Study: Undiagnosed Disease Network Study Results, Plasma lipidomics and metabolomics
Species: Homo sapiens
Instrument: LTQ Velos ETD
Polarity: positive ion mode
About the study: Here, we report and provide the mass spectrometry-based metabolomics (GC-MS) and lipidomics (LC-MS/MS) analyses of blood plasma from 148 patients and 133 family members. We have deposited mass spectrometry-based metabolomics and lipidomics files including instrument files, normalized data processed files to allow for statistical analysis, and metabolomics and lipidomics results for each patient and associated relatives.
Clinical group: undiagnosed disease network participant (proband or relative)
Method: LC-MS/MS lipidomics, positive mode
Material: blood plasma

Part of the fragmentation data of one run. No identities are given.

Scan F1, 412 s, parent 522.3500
ms2 <- data.frame(peak_mz = c(184.088, 185.088, 186.082, 503.423, 504.408),
  abundance = c(24, 9, 6, 31, 100))

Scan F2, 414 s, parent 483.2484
ms2 <- data.frame(peak_mz = c(104.107, 146.982, 184.074, 185.077, 337.274, 464.314, 483.249),
  abundance = c(40, 27, 100, 8, 15, 8, 85))

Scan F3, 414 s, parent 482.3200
ms2 <- data.frame(peak_mz = c(184.083, 464.363),
  abundance = c(26, 100))

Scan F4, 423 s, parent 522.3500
ms2 <- data.frame(peak_mz = c(184.061, 185.093, 461.245, 503.537, 504.415),
  abundance = c(14, 6, 15, 4, 100))

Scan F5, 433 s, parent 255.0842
ms2 <- data.frame(peak_mz = c(123.144, 167.143, 181.072, 195.112, 197.168, 199.174, 209.124, 219.160, 227.268, 237.096),
  abundance = c(5, 8, 6, 44, 7, 4, 21, 22, 6, 100))

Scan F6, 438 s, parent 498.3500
ms2 <- data.frame(peak_mz = c(104.107, 184.074, 185.077, 186.078),
  abundance = c(5, 100, 40, 33))

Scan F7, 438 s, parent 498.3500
ms2 <- data.frame(peak_mz = c(184.052, 185.068, 186.035, 478.398, 479.389, 480.347, 498.352),
  abundance = c(85, 36, 22, 4, 47, 100, 4))

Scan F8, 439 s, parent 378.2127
ms2 <- data.frame(peak_mz = c(97.127, 98.952, 101.109, 109.142, 111.099, 113.058, 115.049, 123.126, 129.120, 131.114, 137.120, 139.152, 141.044, 142.137, 155.095, 157.137, 169.151, 171.205, 179.040, 195.195, 196.191, 231.207, 248.182, 264.326, 301.186, 307.804, 315.221, 318.075, 318.979, 322.230, 334.223, 336.282, 342.315, 360.226, 361.213, 363.354),
  abundance = c(28, 55, 31, 10, 25, 30, 39, 31, 6, 6, 14, 12, 16, 13, 8, 27, 7, 8, 6, 7, 7, 13, 30, 7, 8, 7, 8, 10, 10, 5, 6, 6, 10, 100, 58, 9))

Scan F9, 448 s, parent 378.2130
ms2 <- data.frame(peak_mz = c(93.116, 95.085, 97.086, 99.085, 109.139, 113.126, 115.098, 123.098, 133.115, 137.128, 141.117, 142.145, 151.096, 153.052, 155.099, 157.012, 158.998, 171.080, 195.059, 196.049, 215.088, 230.948, 248.212, 290.180, 318.222, 320.352, 321.158, 322.025, 332.297, 336.408, 342.104, 343.193, 348.305, 359.330, 360.270, 361.168),
  abundance = c(7, 17, 35, 54, 11, 35, 34, 20, 6, 13, 29, 8, 6, 8, 8, 23, 9, 6, 7, 6, 13, 11, 23, 11, 16, 20, 29, 53, 8, 9, 9, 21, 7, 7, 100, 80))

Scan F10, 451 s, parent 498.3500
ms2 <- data.frame(peak_mz = c(104.107, 105.110, 184.074, 185.077, 186.078, 479.333, 480.336, 498.346),
  abundance = c(41, 13, 100, 36, 19, 6, 9, 35))

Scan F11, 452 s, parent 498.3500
ms2 <- data.frame(peak_mz = c(184.177, 185.121, 479.459, 480.289),
  abundance = c(28, 9, 100, 27))

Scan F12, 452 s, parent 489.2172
ms2 <- data.frame(peak_mz = c(377.079, 433.133),
  abundance = c(53, 100))

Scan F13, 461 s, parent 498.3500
ms2 <- data.frame(peak_mz = c(104.121, 184.073, 185.074, 186.077, 479.421, 480.387),
  abundance = c(8, 25, 10, 5, 59, 100))

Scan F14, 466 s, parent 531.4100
ms2 <- data.frame(peak_mz = c(104.107, 105.110, 184.074, 185.077, 186.078, 513.396, 531.406),
  abundance = c(47, 16, 100, 36, 24, 18, 61))

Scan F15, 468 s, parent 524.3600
ms2 <- data.frame(peak_mz = c(184.084, 185.072, 186.097, 504.563, 505.434, 506.397),
  abundance = c(25, 11, 6, 4, 45, 100))

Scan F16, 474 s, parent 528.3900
ms2 <- data.frame(peak_mz = c(104.107, 184.074, 510.383, 528.394),
  abundance = c(49, 100, 16, 51))

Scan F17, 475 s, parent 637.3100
ms2 <- data.frame(peak_mz = c(393.087, 525.181, 581.243, 637.307),
  abundance = c(6, 22, 100, 32))

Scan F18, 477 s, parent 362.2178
ms2 <- data.frame(peak_mz = c(99.014, 101.063, 111.106, 113.094, 115.069, 123.158, 137.173, 141.085, 157.164, 171.108, 181.174, 232.276, 302.204, 303.157, 327.178, 344.407, 345.210),
  abundance = c(14, 9, 5, 12, 6, 7, 4, 6, 11, 5, 5, 9, 4, 4, 11, 38, 100))

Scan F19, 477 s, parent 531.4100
ms2 <- data.frame(peak_mz = c(184.037, 185.105, 186.016, 390.299, 470.263, 512.487, 513.391, 531.406),
  abundance = c(9, 5, 5, 8, 27, 17, 100, 55))

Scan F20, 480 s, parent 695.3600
ms2 <- data.frame(peak_mz = c(265.055, 337.238, 367.358, 379.182, 391.303, 405.362, 421.275, 423.281, 437.202, 449.296, 451.278, 465.289, 493.281, 495.314, 505.406, 507.285, 509.337, 521.353, 523.301, 537.529, 565.276, 577.408, 581.387, 591.417, 595.320, 607.372, 623.445, 633.543, 634.631, 635.392, 637.429, 651.477, 660.465, 677.462, 678.534, 686.604),
  abundance = c(17, 18, 20, 15, 17, 19, 19, 17, 18, 15, 24, 20, 28, 16, 16, 34, 15, 14, 18, 14, 55, 23, 17, 25, 27, 27, 18, 20, 27, 34, 56, 18, 17, 100, 53, 95))

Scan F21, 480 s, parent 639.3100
ms2 <- data.frame(peak_mz = c(338.028, 393.087, 394.090, 395.092, 526.184, 527.187, 582.247, 583.250, 639.312),
  abundance = c(4, 5, 9, 8, 14, 32, 20, 100, 11))

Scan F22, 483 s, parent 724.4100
ms2 <- data.frame(peak_mz = c(271.230, 380.233, 406.325, 420.245, 437.300, 467.537, 477.495, 479.167, 494.414, 509.127, 520.431, 533.361, 544.428, 551.395, 578.363, 582.158, 591.545, 593.400, 594.324, 603.532, 623.402, 624.533, 636.493, 663.324, 664.348, 665.514, 666.433, 675.482, 686.136, 688.664, 689.440, 693.973, 705.527, 706.519, 707.434, 716.088),
  abundance = c(8, 7, 13, 8, 7, 7, 7, 9, 7, 8, 13, 10, 7, 10, 9, 10, 7, 9, 17, 15, 8, 8, 17, 27, 22, 21, 13, 8, 10, 8, 32, 13, 19, 72, 100, 35))

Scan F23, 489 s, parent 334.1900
ms2 <- data.frame(peak_mz = c(95.117, 99.120, 109.111, 111.115, 113.035, 114.043, 115.083, 121.059, 123.068, 131.122, 141.148, 143.186, 149.100, 151.148, 157.118, 167.134, 169.136, 181.160, 183.133, 211.170, 212.097, 215.150, 239.194, 257.223, 259.069, 267.192, 269.977, 271.041, 274.263, 275.006, 276.295, 289.107, 290.269, 299.225, 316.227, 317.240),
  abundance = c(7, 16, 13, 15, 34, 4, 27, 4, 17, 8, 12, 6, 16, 10, 15, 14, 25, 5, 10, 6, 6, 23, 5, 9, 6, 6, 5, 12, 13, 9, 9, 6, 6, 24, 66, 100))

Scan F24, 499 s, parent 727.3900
ms2 <- data.frame(peak_mz = c(123.041, 157.986, 237.111, 369.185, 492.117, 557.210, 613.270, 669.332, 727.384),
  abundance = c(4, 5, 4, 11, 4, 8, 40, 100, 31))

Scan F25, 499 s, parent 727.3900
ms2 <- data.frame(peak_mz = c(597.376, 669.424, 709.538),
  abundance = c(4, 100, 4))

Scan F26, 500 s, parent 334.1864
ms2 <- data.frame(peak_mz = c(101.113, 109.046, 113.148, 115.103, 123.115, 125.136, 131.051, 137.125, 141.115, 149.190, 151.064, 153.060, 155.136, 157.040, 167.125, 169.103, 171.151, 180.198, 191.065, 195.172, 204.194, 206.045, 215.159, 237.249, 238.276, 257.179, 274.138, 276.274, 288.212, 290.255, 292.226, 298.264, 299.213, 316.148, 317.189),
  abundance = c(26, 12, 13, 9, 13, 5, 5, 6, 6, 13, 11, 9, 9, 12, 10, 13, 26, 5, 5, 6, 9, 4, 12, 4, 5, 4, 9, 5, 6, 6, 6, 6, 20, 58, 100))

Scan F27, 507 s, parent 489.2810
ms2 <- data.frame(peak_mz = c(123.126, 181.153, 209.087, 237.150, 303.202, 316.900, 319.186, 329.233, 331.214, 335.369, 341.224, 347.285, 355.011, 357.174, 359.211, 363.301, 377.042, 389.274, 401.210, 407.290, 415.044, 427.342, 429.206, 431.120, 433.153, 443.409, 445.274, 453.326, 454.265, 461.414, 470.495, 471.372, 472.262, 480.782, 481.463),
  abundance = c(5, 5, 6, 6, 4, 4, 8, 5, 4, 7, 5, 4, 4, 5, 15, 4, 5, 7, 17, 12, 8, 6, 15, 15, 7, 10, 5, 10, 13, 4, 11, 100, 37, 41, 6))

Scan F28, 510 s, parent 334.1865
ms2 <- data.frame(peak_mz = c(97.073, 99.058, 101.133, 109.087, 111.112, 112.989, 115.023, 123.084, 125.155, 131.044, 139.092, 149.121, 155.141, 157.177, 167.182, 169.142, 171.173, 187.203, 203.059, 204.128, 206.204, 215.143, 220.276, 234.284, 241.166, 243.153, 260.188, 274.140, 298.089, 299.258, 306.347, 316.236, 317.124, 325.824),
  abundance = c(36, 26, 25, 13, 8, 22, 26, 13, 9, 11, 5, 18, 4, 11, 12, 22, 39, 5, 7, 6, 6, 7, 4, 5, 6, 5, 6, 16, 5, 31, 4, 55, 100, 9))

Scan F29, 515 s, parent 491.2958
ms2 <- data.frame(peak_mz = c(109.121, 113.078, 114.986, 123.114, 127.031, 131.089, 137.092, 139.177, 141.170, 157.165, 169.146, 175.129, 181.092, 247.242, 248.189, 273.030, 319.197, 345.207, 362.227, 391.932, 403.348, 404.295, 415.236, 429.388, 431.492, 432.261, 434.249, 446.329, 447.391, 448.292, 456.322, 457.298, 473.431, 474.426, 475.302, 483.804),
  abundance = c(6, 12, 12, 20, 7, 7, 5, 5, 7, 13, 7, 5, 5, 4, 7, 5, 7, 6, 38, 5, 6, 9, 9, 6, 8, 28, 6, 8, 10, 6, 12, 29, 30, 100, 74, 10))

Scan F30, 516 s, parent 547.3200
ms2 <- data.frame(peak_mz = c(415.329, 417.305, 433.337, 447.478, 459.434, 473.222, 487.276, 488.346, 489.411, 501.495, 503.440, 511.462, 512.421, 528.681, 529.478, 530.378, 538.662),
  abundance = c(4, 12, 8, 5, 7, 5, 16, 8, 14, 8, 6, 10, 8, 16, 100, 37, 8))

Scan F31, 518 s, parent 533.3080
ms2 <- data.frame(peak_mz = c(269.230, 309.318, 321.226, 331.226, 343.225, 347.159, 360.210, 363.280, 377.215, 401.325, 403.255, 415.344, 417.309, 421.325, 433.354, 445.449, 456.328, 457.304, 459.232, 461.409, 473.141, 474.109, 475.148, 482.411, 486.410, 487.403, 489.280, 497.370, 498.370, 514.514, 515.406, 516.376, 521.755, 524.756, 525.403, 527.649),
  abundance = c(6, 5, 5, 5, 9, 6, 6, 6, 7, 5, 24, 7, 6, 6, 6, 13, 8, 11, 7, 7, 40, 14, 28, 5, 6, 18, 8, 28, 12, 17, 100, 41, 7, 75, 5, 6))

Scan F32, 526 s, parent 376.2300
ms2 <- data.frame(peak_mz = c(99.049, 101.100, 109.150, 111.047, 115.151, 123.167, 127.129, 141.145, 155.173, 157.058, 169.151, 171.087, 299.254, 316.264, 317.391, 341.179, 358.351, 359.204),
  abundance = c(35, 5, 7, 8, 8, 7, 5, 7, 5, 58, 6, 5, 8, 9, 7, 33, 34, 100))

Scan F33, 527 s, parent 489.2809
ms2 <- data.frame(peak_mz = c(147.062, 165.125, 247.203, 283.254, 302.354, 313.217, 314.805, 329.235, 357.287, 359.192, 377.240, 385.330, 401.119, 427.385, 429.049, 430.217, 431.303, 433.303, 443.435, 445.182, 446.457, 453.293, 454.257, 457.315, 470.340, 471.400, 472.361, 480.796, 481.449, 483.387),
  abundance = c(6, 5, 4, 8, 4, 5, 4, 5, 5, 13, 5, 5, 21, 5, 29, 6, 9, 6, 5, 10, 5, 13, 10, 5, 7, 100, 35, 48, 6, 6))

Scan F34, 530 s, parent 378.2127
ms2 <- data.frame(peak_mz = c(85.089, 95.114, 97.131, 99.127, 101.101, 109.122, 111.143, 113.025, 115.013, 121.029, 123.155, 125.068, 127.008, 131.130, 137.154, 139.178, 141.123, 151.153, 155.151, 157.100, 171.054, 179.126, 181.116, 194.995, 248.125, 271.269, 290.281, 318.212, 319.220, 322.006, 327.162, 336.241, 337.172, 343.198, 360.399, 361.259),
  abundance = c(7, 15, 48, 55, 26, 10, 29, 37, 27, 9, 28, 10, 6, 8, 6, 6, 22, 7, 7, 29, 14, 7, 6, 7, 24, 6, 9, 8, 6, 9, 8, 12, 7, 9, 100, 61))

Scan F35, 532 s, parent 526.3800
ms2 <- data.frame(peak_mz = c(184.057, 185.051, 186.063, 507.429, 508.404, 509.424),
  abundance = c(66, 28, 19, 11, 100, 16))

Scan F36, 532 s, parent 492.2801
ms2 <- data.frame(peak_mz = c(111.099, 113.155, 115.113, 123.107, 125.124, 139.063, 157.059, 159.104, 169.211, 171.147, 193.194, 215.217, 227.213, 236.240, 248.063, 270.921, 290.338, 345.344, 362.302, 404.449, 415.287, 417.263, 418.395, 429.433, 430.525, 432.271, 434.376, 445.335, 447.410, 456.335, 457.310, 464.528, 474.550, 475.344, 483.304, 483.984),
  abundance = c(11, 13, 5, 22, 7, 9, 11, 6, 7, 6, 5, 5, 6, 5, 7, 5, 5, 6, 26, 9, 8, 6, 5, 5, 6, 31, 8, 6, 8, 6, 31, 6, 100, 73, 11, 7))

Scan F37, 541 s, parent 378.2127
ms2 <- data.frame(peak_mz = c(85.061, 101.101, 113.096, 123.129, 124.049, 131.062, 134.124, 137.058, 141.179, 153.135, 155.171, 156.921, 169.170, 171.137, 224.964, 227.215, 231.208, 241.981, 248.244, 262.215, 264.245, 278.271, 280.088, 285.249, 287.147, 290.361, 315.287, 318.238, 337.363, 342.296, 343.303, 359.397, 360.361, 361.207, 363.235, 369.251),
  abundance = c(7, 21, 42, 23, 7, 15, 6, 13, 20, 10, 24, 29, 8, 19, 7, 6, 10, 5, 29, 7, 8, 6, 7, 6, 8, 15, 8, 15, 5, 11, 20, 15, 100, 95, 5, 12))

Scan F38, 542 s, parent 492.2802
ms2 <- data.frame(peak_mz = c(110.997, 113.033, 123.102, 125.044, 131.110, 139.041, 141.076, 157.077, 187.169, 248.241, 287.126, 361.437, 362.217, 392.479, 401.213, 404.381, 415.262, 417.025, 418.085, 425.337, 429.154, 432.302, 434.375, 435.398, 439.292, 441.314, 446.339, 447.429, 456.395, 457.246, 473.382, 474.376, 475.235, 477.333, 483.578, 492.284),
  abundance = c(4, 10, 9, 4, 3, 3, 3, 10, 3, 6, 4, 3, 23, 3, 3, 9, 3, 3, 3, 3, 3, 19, 6, 4, 3, 7, 5, 7, 5, 14, 16, 61, 49, 4, 17, 100))

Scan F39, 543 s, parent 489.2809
ms2 <- data.frame(peak_mz = c(283.320, 297.253, 359.259, 361.209, 401.214, 415.359, 429.188, 431.278, 433.186, 443.504, 445.051, 453.403, 454.232, 471.356, 472.350, 480.771),
  abundance = c(4, 4, 7, 4, 13, 8, 15, 19, 4, 6, 8, 12, 6, 100, 33, 51))

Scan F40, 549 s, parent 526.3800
ms2 <- data.frame(peak_mz = c(184.064, 185.035, 186.046, 506.457, 507.399, 508.385),
  abundance = c(28, 10, 5, 5, 61, 100))
